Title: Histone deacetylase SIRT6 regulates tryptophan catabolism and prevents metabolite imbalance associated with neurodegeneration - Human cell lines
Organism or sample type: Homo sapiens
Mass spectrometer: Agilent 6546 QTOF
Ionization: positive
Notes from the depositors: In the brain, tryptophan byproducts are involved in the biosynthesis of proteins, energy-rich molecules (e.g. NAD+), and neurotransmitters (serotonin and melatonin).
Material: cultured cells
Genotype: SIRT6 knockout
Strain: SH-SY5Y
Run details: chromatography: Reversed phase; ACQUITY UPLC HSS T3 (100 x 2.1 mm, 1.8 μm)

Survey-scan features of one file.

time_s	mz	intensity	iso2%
479	857.469	3.2e4	-
479	779.700	3.1e4	-
479	779.518	3.1e4	-
479	779.427	2.8e4	-
479	711.793	2.6e4	-
479	857.269	2.6e4	-
479	952.632	2.6e4	-
479	225.109	2.1e4	-
479	664.875	2.1e4	-
479	832.339	2.0e4	-
479	907.822	2.0e4	-
479	714.558	1.9e4	-
479	712.436	1.8e4	-
479	768.390	1.8e4	-
479	779.335	1.7e4	-
479	682.539	1.7e4	-
479	857.169	1.7e4	-
479	779.881	1.7e4	-
479	768.545	1.7e4	-
479	908.096	1.6e4	-
480	766.699	1.4e5	-
480	830.590	1.3e5	-
480	766.930	1.1e5	-
480	906.007	9.6e4	-
480	996.507	9.5e4	-
480	905.825	8.4e4	-
480	766.545	8.4e4	-
480	360.212	8.1e4	-
480	712.078	8.1e4	-
480	830.841	7.8e4	-
480	996.306	7.3e4	-
480	712.222	6.8e4	-
480	996.206	5.7e4	-
480	906.280	5.5e4	-
480	711.864	5.2e4	-
480	767.084	5.2e4	-
480	224.074	5.0e4	-
480	830.255	4.9e4	-
480	906.371	3.9e4	-
480	664.607	3.9e4	-
480	996.106	3.5e4	-
480	767.161	3.1e4	-
480	906.462	2.7e4	-
480	857.569	2.4e4	-
480	714.642	2.3e4	-
480	997.007	2.2e4	-
480	908.005	2.0e4	-
480	767.238	1.8e4	-
480	832.255	1.8e4	-
480	766.391	1.8e4	-
480	267.119	1.7e4	-
480	664.941	1.7e4	-
480	712.509	1.7e4	-
480	907.915	1.6e4	-
480	803.844	1.6e4	-
481	160.042	1.4e5	-
481	602.157	9.0e4	-
481	805.156	5.8e4	-
481	495.237	5.1e4	-
481	766.468	4.8e4	-
481	237.157	4.5e4	-
481	664.540	3.6e4	-
481	664.473	2.7e4	-
481	869.893	2.1e4	-
483	241.109	9.9e4	-
483	429.270	7.8e4	-
483	788.879	2.3e4	-
483	845.082	2.1e4	-
483	910.241	2.0e4	-
483	832.422	1.7e4	-
484	232.037	1.4e5	-
484	76.039	1.1e5	-
484	238.045	7.3e4	-
484	991.813	3.6e4	-
484	471.280	2.8e4	-
484	845.153	2.8e4	-
484	251.136	2.8e4	-
484	992.999	2.5e4	-
484	910.088	2.3e4	-
484	788.945	2.3e4	-
484	209.114	2.2e4	-
484	910.010	2.1e4	-
484	239.137	2.0e4	-
484	834.844	1.9e4	-
484	835.054	1.8e4	-
484	993.125	1.6e4	-
485	990.936	1.0e5	33
485	932.765	1.0e5	-
485	991.688	8.3e4	13
485	881.279	7.9e4	-
485	881.168	7.3e4	-
485	881.112	7.3e4	-
485	992.499	6.9e4	-
485	881.057	5.8e4	-
485	932.706	5.6e4	-
485	933.413	5.5e4	-
485	992.749	5.5e4	-
485	990.874	5.3e4	77
485	992.811	4.7e4	-
485	881.001	3.8e4	-
